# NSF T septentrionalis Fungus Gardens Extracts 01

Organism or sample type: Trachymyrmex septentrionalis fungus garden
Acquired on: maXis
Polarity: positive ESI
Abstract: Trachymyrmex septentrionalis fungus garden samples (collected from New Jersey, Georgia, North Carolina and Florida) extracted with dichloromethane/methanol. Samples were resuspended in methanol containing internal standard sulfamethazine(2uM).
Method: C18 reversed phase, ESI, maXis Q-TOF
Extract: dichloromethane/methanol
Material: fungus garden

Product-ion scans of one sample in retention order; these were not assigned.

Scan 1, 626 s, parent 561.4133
up to 8%:
453.0409 523.4503 559.4367 530.4050 189.1598
8 to 33%:
450.2914 337.1654 282.2722 187.0626 508.2266 390.3039 310.3106 265.2243 503.3674 531.4539 307.2320
over 33%:
561.4103 449.2896

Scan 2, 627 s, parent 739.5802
up to 8%:
280.1539 251.0906 306.1338 216.1364 288.1234 234.1512
8 to 33%:
309.1522 262.1443 290.1397 575.4277 326.1584 244.1313
over 33%:
308.1495 737.4738

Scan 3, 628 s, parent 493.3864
up to 8%:
270.1404 242.8423 207.1396 226.8924 383.2645 476.4674 432.2429 293.2093 437.2094
8 to 33%:
382.2654 269.1352
over 33%:
381.2597 493.3857

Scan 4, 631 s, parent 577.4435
up to 8%:
390.2634 233.1580 254.1781 257.2199 533.2666
8 to 33%:
517.4302 362.2687 405.3023 271.1873 466.3191 206.0394 465.3019 560.4084 253.1812 189.1729 296.2681 305.1651
over 33%:
577.4413

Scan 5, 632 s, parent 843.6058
up to 8%:
649.4731 762.6140 277.1089 319.0814 293.0977 763.6130 349.1696 413.1775 785.5855 732.4752 570.4002 362.1580 435.2846
8 to 33%:
761.5948 784.5846 339.1149
over 33%:
843.6048 783.5817

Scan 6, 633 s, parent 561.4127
up to 8%:
490.4909 559.5591 272.1631 274.2190 497.4749 221.1646 207.1739 513.3524 534.2039 320.1480 559.4685 503.4422
8 to 33%:
450.2907 338.1714 559.5197
over 33%:
561.4094 449.2850 337.1622

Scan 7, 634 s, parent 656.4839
up to 8%:
282.1345 192.1375 205.2009 223.0978 236.1153 216.1146 262.1059 387.2073 279.1569 251.1960 563.4896 416.2409
8 to 33%:
264.1223 546.3684 544.3642 545.3655 547.3756
over 33%:
656.4833

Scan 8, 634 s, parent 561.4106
up to 8%:
350.0978 515.3032 282.2937 450.2804 530.4897 559.5611 544.4059
8 to 33%:
451.2897 338.1644 215.1221 450.3597 517.2945 558.4783 265.1728 559.5194 399.1709
over 33%:
561.4081 449.2892

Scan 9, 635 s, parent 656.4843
up to 8%:
283.1428 181.0849 269.1010 192.1451 434.2484 605.4271 210.1160 179.0669 199.0893 221.1533 191.0793 343.0873
8 to 33%:
544.3574 546.3695 264.1240 282.1353 209.0887
over 33%:
656.4819

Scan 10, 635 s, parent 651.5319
up to 8%:
520.2938
8 to 33%:
190.1207 192.1407 238.1427 234.1076 282.1488 216.1222 539.3338 209.1193 304.1078 189.0868 235.1209 406.1845 469.4816 649.6472
over 33%:
649.4762 262.1068 264.1220

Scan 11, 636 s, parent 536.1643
up to 8%:
225.0416 267.0004 283.0374 282.0488 417.0331 301.0604
8 to 33%:
281.0499 344.9777 300.0587 282.2809 239.0960 221.0866 326.9658 415.0399 345.9911 341.0219 359.0331
over 33%:
299.0616

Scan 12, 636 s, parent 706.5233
up to 8%:
704.6970 426.3314
8 to 33%:
594.4003 550.4091 338.2361 353.2697 548.3930 193.1226 704.6208 178.0917 604.4615 437.2669 266.1754 436.2667
over 33%:
706.5234 177.0879 265.1784 337.2352

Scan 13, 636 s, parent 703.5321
up to 8%:
701.6881 551.4208 179.0939 498.3871 448.3493 424.2856 178.0956
8 to 33%:
193.1216 425.3209 338.2379 548.3932 594.4056 353.2633 266.1750 438.2828
over 33%:
265.1773 337.2361 177.0874

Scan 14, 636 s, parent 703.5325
up to 8%:
548.4077 380.2158 420.2681 281.2131 551.4323 323.2121
8 to 33%:
193.1169 594.3934 338.2335 178.0913 497.3762 266.1818 550.4124 494.3429
over 33%:
265.1759 337.2346 177.0883 425.3202

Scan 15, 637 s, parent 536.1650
up to 8%:
310.3097 281.2972 283.0525
8 to 33%:
344.9801 282.2800 281.0519 300.0617 415.0362 301.0580 345.9746 359.0336 416.0558 239.0923 417.0266 328.9684 283.2772 346.9830
over 33%:
299.0600

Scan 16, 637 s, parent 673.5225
up to 8%:
426.3173 177.1200 498.3733 267.1831 339.2406 235.1670 281.2047
8 to 33%:
497.3783 425.3249 338.2357 194.1208 266.1780
over 33%:
337.2339 177.0891 193.1190 265.1772

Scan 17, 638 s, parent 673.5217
up to 8%:
353.2694 266.1790 671.5090 281.2080 179.1060 426.3255 499.3838 498.3780 558.3735
8 to 33%:
497.3791 425.3238 338.2363 178.0942 670.4915
over 33%:
337.2339 177.0890 193.1201 265.1748

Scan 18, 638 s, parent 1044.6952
up to 8%:
432.1973 387.2012 984.6683 433.2207 875.6967 1040.7084 450.2058 507.2877 433.1955 985.6708 377.1179 984.7149 385.0411 299.0618 255.2099 715.4780
8 to 33%:
1042.6841
over 33%:
1044.6981

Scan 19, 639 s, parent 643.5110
up to 8%:
498.3871 209.1476 178.0903 354.2655 194.1214 231.2119 302.0678 207.0966 177.2007 515.3945 311.2853
8 to 33%:
497.3782 353.2656 338.2362 265.1770
over 33%:
337.2337 177.0881 193.1189

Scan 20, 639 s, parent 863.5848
up to 8%:
311.1150 388.2408 804.5422 523.2717 309.1030 803.5618 860.6119 247.1012 802.5726 463.2890 477.2291 196.0551 861.6525 503.2366 569.2029
8 to 33%:
861.5681 859.6091
over 33%:
863.5838

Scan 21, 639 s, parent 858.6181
up to 8%:
219.1050
8 to 33%:
856.6021 309.0955 293.1036 367.1763 247.1005 441.2496 265.1059 294.1044 310.0967 291.0808 335.2122 855.5854 801.5634 309.1577 519.2482 381.2068
over 33%:
311.1122

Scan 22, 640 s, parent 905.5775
8 to 33%:
567.2596 626.2702 903.6387 625.2628 903.5579 569.2607 902.7261 448.1971 568.2610 609.2690 628.3020 903.7087 629.2697 848.6310 903.1429 359.0283
over 33%:
905.5754 627.2734

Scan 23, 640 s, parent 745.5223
up to 8%:
633.4050 603.5334 575.5120 235.1368 534.9641 742.4993 309.1392 464.2960 635.4057 189.1251 339.3053 530.3973 249.1137 295.0953 310.1337
8 to 33%:
741.5011 701.4372
over 33%:
745.5214

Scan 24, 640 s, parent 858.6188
up to 8%:
335.1206 391.2758 803.5514 245.1388 270.9904 278.1107
8 to 33%:
856.5943 293.1007 294.1021 309.0924 312.1149 367.1715 855.6298 801.5455 854.6256 310.0998 275.0883
over 33%:
311.1123

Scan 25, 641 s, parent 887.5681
8 to 33%:
367.1044 607.2606 885.5383 595.2917 593.2689 884.7390 532.2374 885.6962 241.1909 608.2639 547.2294 592.2594 377.1818 247.0907
over 33%:
887.5619 609.2639 610.2733 591.2635

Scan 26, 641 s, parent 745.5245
8 to 33%:
309.1339 743.5181 742.5046 311.1432 602.5219 265.2616 742.4344 685.5169 254.1513 603.5209 329.2371 573.3652 692.6058 741.5010 461.2529 251.0919
over 33%:
745.5286 633.3978

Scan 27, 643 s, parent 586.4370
up to 8%:
531.3784 476.3193 306.1266 265.1884 239.0068 586.4337 420.2535
8 to 33%:
418.2526 419.2535 362.1859
over 33%:
474.3110 475.3169 530.3744

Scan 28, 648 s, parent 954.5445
up to 8%:
389.1793 621.3127 462.2451
8 to 33%:
564.2332 675.3542 731.4134 415.1793 676.3585 620.2883 388.1741 732.4201 407.1927 404.1687 339.1063 565.2288
over 33%:
563.2270 619.2878 406.1866

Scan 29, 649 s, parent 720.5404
up to 8%:
453.2932 610.4212 235.1530 232.1365 608.6803 260.1383 717.4096 551.3206 340.1775 718.0901
8 to 33%:
564.4313 548.3958 452.3039 565.4300 436.2564 609.4279
over 33%:
720.5388 608.4240

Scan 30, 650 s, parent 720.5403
up to 8%:
436.2685 278.1429 497.2973 610.4221 565.4230 452.3019 566.4048 564.4236 390.2672 716.5692 549.4021 454.2742 260.1264
8 to 33%:
496.2920 609.4194 548.3913
over 33%:
720.5389 608.4119

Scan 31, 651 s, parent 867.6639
up to 8%:
272.1628 352.1822 288.1530
8 to 33%:
360.1433 592.2653 363.1678 436.2337 344.1515 334.1658 316.1555 270.1493 381.1745 323.1105 533.2569 290.1731
over 33%:
362.1609 593.2802 380.1716

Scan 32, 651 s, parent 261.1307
8 to 33%:
184.0990 178.1565 259.1152 259.1852 233.8643
over 33%:
261.1282

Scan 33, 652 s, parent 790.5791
8 to 33%:
348.2015 348.1803 618.4261 506.3091 492.3680 677.5404 436.2956 787.6110 534.9751 507.3116 460.3038 548.4542 313.2842 736.6235 219.1914 307.1213
over 33%:
790.5756 376.1727

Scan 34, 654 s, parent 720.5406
up to 8%:
324.1422 610.4221 660.5173 306.1331 278.1409 260.1277 564.4272 549.4009 497.2987 372.2475 390.2730 479.3056
8 to 33%:
609.4161 496.2849 548.3969 436.2695
over 33%:
720.5406 608.4160

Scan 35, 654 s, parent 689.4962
up to 8%:
578.5776 686.4500 297.1342 580.3750 577.5140 279.1898 465.3699 533.4003 661.5654 334.1658 240.0547 269.1320 237.1866 221.0523 448.3476
8 to 33%:
577.3664 578.3669
over 33%:
689.4946

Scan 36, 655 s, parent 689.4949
up to 8%:
241.0692 579.3744 465.2462 223.0627 222.0606 568.3589 353.1949 466.2413 575.5050 224.0672 307.1881 429.3893 686.5347 167.9948 254.1224
8 to 33%:
577.3670 578.3698
over 33%:
689.4944

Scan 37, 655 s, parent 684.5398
up to 8%:
195.0666 257.0663 223.0582 295.1180 241.0700 222.0428 194.0484 496.2664 193.0460 314.1278
8 to 33%:
221.0446 313.1307
over 33%:
239.0544

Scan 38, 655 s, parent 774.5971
8 to 33%:
391.2764 268.0986 221.0872 283.0795 717.5170 555.4396 385.2729 703.4950 556.4039 319.1826 262.1166 513.3594 341.1600
over 33%:
772.5719 511.3635 267.0825 512.3582 219.1748

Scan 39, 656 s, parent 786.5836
up to 8%:
184.0726 674.4636 675.4626 297.0923 504.3717 376.1762 263.0904 261.0718 672.4422 505.3682 563.3290 350.1978 677.4332 563.2450 312.1531 336.1382
8 to 33%:
784.5674
over 33%:
786.5840

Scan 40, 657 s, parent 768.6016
8 to 33%:
350.1932 250.1442 294.1331 368.2108 442.2761 312.1444 480.3345 276.1274 519.3600 526.4094 335.2203 304.1218 279.1401 256.0786
over 33%:
278.1383 322.1275 424.2695 391.2817

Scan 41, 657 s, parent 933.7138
8 to 33%:
657.1855 916.7164 793.6031 929.2211 764.5993 931.7056 836.6000 653.1868 614.4924 930.6378
over 33%:
845.6210 846.6248 931.2316 933.7142 875.7234 930.2106 915.6979 654.1898

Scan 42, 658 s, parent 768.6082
8 to 33%:
424.2704 425.2726 279.1406 276.1229 250.1452 294.1340 340.1378 323.1342 378.1830 575.4211 305.1209 278.1883 766.6536 350.1993
over 33%:
278.1385 322.1297 304.1198 335.2150

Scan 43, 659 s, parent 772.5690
up to 8%:
322.1275 575.4361 294.1332 425.2662 660.4353 519.3670 304.1140 322.2193 424.2683 279.1331 520.3674
8 to 33%:
391.2839 335.2184 336.2211 323.1298 278.1441 410.2728
over 33%:
772.5712

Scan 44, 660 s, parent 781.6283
up to 8%:
245.1332 272.1269 216.1390 247.1502 723.4807
8 to 33%:
244.1348 337.1450 316.1185 672.4356 308.1469 392.2061 335.1316 291.1438 292.1510
over 33%:
336.1441 290.1375 246.1474 318.1322

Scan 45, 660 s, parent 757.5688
up to 8%:
184.0735 515.3801 691.5171 432.2303 646.4532 516.3862 315.1774 647.4585 431.2588 241.9759 432.2715 461.4319 403.2459 320.1060 544.4824 410.3076
8 to 33%:
645.4406
over 33%:
757.5688

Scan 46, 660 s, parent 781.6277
up to 8%:
247.1547 409.2789 392.2610 317.1268 274.1446
8 to 33%:
246.1482 244.1379 334.1295 184.0712 316.1219 672.4480 291.1459 292.1539 392.2058 337.1501
over 33%:
336.1435 290.1381 318.1335

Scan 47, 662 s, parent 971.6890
up to 8%:
533.3134 432.2174 915.6885 262.1372 541.4528 967.6430 668.9466 469.2708 584.3177 349.2714 961.6765 351.1885
8 to 33%:
911.6696 912.6777 433.2332 969.7706 490.3146
over 33%:
971.6881

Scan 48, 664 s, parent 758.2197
8 to 33%:
357.0738 301.0560 355.0659 342.0177 281.0490 416.0435 429.0860 222.0807 417.0375 221.0854 756.4923 239.0943 184.0731
over 33%:
299.0611 359.0267 415.0329 341.0165 300.0662

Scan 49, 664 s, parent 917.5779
8 to 33%:
915.6746 675.2780 580.2560 914.7396 619.5324 789.9955 615.4993 621.2336 221.1510 641.2622 606.5610 333.1563
over 33%:
917.5784 639.2820 914.6688 579.2512 589.2402 640.2850

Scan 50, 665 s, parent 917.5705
8 to 33%:
590.2489 915.7152 608.2510 641.2946 579.2567 676.2804 566.2604 607.2510 580.2560 901.5312 885.5380
over 33%:
639.2808 917.5758 675.2870 589.2374 640.2917 914.6808 915.6719

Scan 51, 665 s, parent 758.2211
8 to 33%:
239.0946 341.0167 360.0284 300.0620 225.0422 416.0345 344.9768 282.0524 301.0623 361.0250 221.0848 356.0663
over 33%:
299.0609 359.0286 415.0356 281.0497 355.0692 429.0902

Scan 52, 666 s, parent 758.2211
8 to 33%:
300.0627 281.0497 429.0892 239.0943 341.0186 225.0423 360.0291 416.0364 361.0277 356.0658 301.0578 430.0881 417.0357 221.0858
over 33%:
299.0620 359.0264 415.0367 355.0702

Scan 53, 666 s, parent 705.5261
up to 8%:
702.6025 703.6048 592.3879 364.3069 499.2824 222.0862
8 to 33%:
703.5017 322.1687 326.2047 286.1379 435.3026 593.4025 433.2509 462.2875 645.5084 533.3745 243.1847
over 33%:
705.5241

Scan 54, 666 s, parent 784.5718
8 to 33%:
337.2328 297.0976 743.5136 600.4134 378.2505 373.3387 221.1156 729.5735 730.5623 291.1301 299.1089 465.2428 287.2214 306.2227
over 33%:
184.0724 784.5706 336.1466 597.4907

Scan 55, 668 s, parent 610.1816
8 to 33%:
267.0007 419.0044 287.0016 281.0516 356.0683 299.0588 267.9963 221.0846 400.9830 240.0961 286.0164 285.0414 416.0341 357.0697 222.0890
over 33%:
355.0677 285.0091 239.0938

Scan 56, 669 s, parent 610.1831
8 to 33%:
400.9838 357.0684 418.9935 281.0482 221.0864 300.0648 415.0364 266.9966 286.0121 401.9855 240.0954 420.9926 287.0085
over 33%:
355.0695 285.0088 239.0935 299.0604 356.0679

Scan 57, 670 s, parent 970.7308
8 to 33%:
967.6170 420.2083 280.2656 901.7181 860.5864 903.7376 173.1515 966.8222 694.5291 967.7278 362.1534 377.3056 589.4841 509.3206 549.4760 184.9195
over 33%:
970.7272 968.7141

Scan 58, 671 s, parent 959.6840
8 to 33%:
893.5654 521.4465 955.7899 585.5048 902.6334 957.5989 335.0472 796.5496 395.1642 669.9407 798.3082
over 33%:
901.7238 899.7608 959.6711 897.7560 902.7308 898.7565 339.1082

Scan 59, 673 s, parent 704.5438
8 to 33%:
190.1223 351.1606 245.1184 323.1689 305.1570 226.1227 546.4089 287.1457 463.2881 435.2939 276.1591 263.1252
over 33%:
322.1642 350.1591 304.1523 434.2894 286.1429 462.2831

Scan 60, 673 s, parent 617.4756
8 to 33%:
615.5908 506.3582 235.1663 559.5251 219.1679 574.3569 615.4492 597.4171 300.1804 505.3461 235.0957 387.2069 263.1594 614.5773 358.0616 559.4773 313.1761
over 33%:
617.4766

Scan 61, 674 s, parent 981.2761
8 to 33%:
300.0598 415.0460 646.2394 227.0369 356.0798 445.2249 343.0292 281.2729 416.0338 295.1025
over 33%:
299.0575 359.0263 429.0852 355.0725 239.0932 357.0677 281.0525 977.7025

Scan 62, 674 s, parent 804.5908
up to 8%:
193.1983 801.5973 747.5297 700.9086 311.2474 312.2495 624.5106 802.7234 352.2505 238.0803 747.6313 309.2075 364.2083
8 to 33%:
692.4699 693.4744 802.8234 802.6742
over 33%:
804.5900

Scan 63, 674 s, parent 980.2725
8 to 33%:
977.6780 359.0227 415.0388 221.0861 429.1061 356.0646 525.3329 429.0826 633.4361 430.0864 724.8971 301.0617 503.1074
over 33%:
299.0631 355.0657 239.0966 295.1123 977.7271

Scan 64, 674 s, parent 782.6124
8 to 33%:
778.6010 354.1788 322.2136 292.1990 323.2576 409.2704 454.3434 569.5986 295.1915 261.1642 386.2468 238.0755 727.5271 233.1541
over 33%:
480.3305 350.1955 184.0750 481.3371

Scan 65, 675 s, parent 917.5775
8 to 33%:
887.5507 608.2618 607.2481 552.2757 581.2697 858.5526 799.5580 641.2883 638.2693 606.2365 580.2797 521.2715
over 33%:
639.2816 917.5768 885.5569 579.2557 640.2877 886.5546

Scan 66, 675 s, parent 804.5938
up to 8%:
747.6299 212.0606 745.5421 321.1616 747.4951 633.4290 313.2874 445.3509 802.6696 193.1567 449.3573 588.2279 275.0916 623.5356 751.5853 745.4836
8 to 33%:
693.4697
over 33%:
804.5915

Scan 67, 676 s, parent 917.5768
8 to 33%:
579.2593 607.2543 552.2719 799.5601 580.2640 858.5625 641.2769 608.2586 887.5553 800.5649 591.2565 581.2665 609.2676
over 33%:
917.5762 639.2806 885.5500 886.5541 640.2843

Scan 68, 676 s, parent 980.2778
8 to 33%:
429.0858 415.0341 356.0719 341.0197 286.0096 221.0844 504.1010 503.1107 430.0851 361.0209
over 33%:
355.0723 299.0585 239.0953 281.0489 300.0584 225.0421 295.1049 359.0308

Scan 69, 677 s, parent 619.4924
up to 8%:
286.0040 230.1414 507.3677 395.2489 183.0665 441.3541 557.5347 199.0225 617.5877 393.2123 556.9719 310.3016 218.1293 523.1703
8 to 33%:
617.4878 505.3521 506.3561
over 33%:
619.4885

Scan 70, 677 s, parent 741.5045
8 to 33%:
739.4870 657.5057 578.5223 737.4988 474.3842 738.6190 572.5825 309.1295 737.6309 622.5301 640.9358 427.2672 331.2688 221.1370 738.5453 627.5263 382.2308
over 33%:
741.5073

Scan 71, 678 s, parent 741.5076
up to 8%:
389.2715 738.6799 332.1892 378.3253 346.9101 445.3161
8 to 33%:
739.7060 377.3201 211.1497 457.3238 575.4726 319.2006 299.0570 739.6312 311.2717 552.3958 722.6702
over 33%:
741.5028

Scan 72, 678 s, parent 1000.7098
8 to 33%:
998.7137 940.6949 367.1141 940.5268 683.0096 997.7303 246.1721 448.2468 401.9943 804.5831 487.3217 267.1368 370.1828 611.9902 217.1005 355.0516 400.2331
over 33%:
1000.7062

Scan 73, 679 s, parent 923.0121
up to 8%:
608.2607 625.2708 885.5299 921.5058
8 to 33%:
886.5547 918.5963 919.5858 887.5536 641.2789 640.2802 888.5551 580.2798 355.0696 645.2302 581.2498 360.0269 920.6068
over 33%:
923.0103

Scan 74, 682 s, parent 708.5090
up to 8%:
704.3558 686.4352 648.4185 440.2132 705.8198 688.4574
8 to 33%:
496.2691 552.3295 663.4439 664.4540 609.3885 687.4512 439.1990 647.4218
over 33%:
551.3283 607.3911 608.3893 495.2659
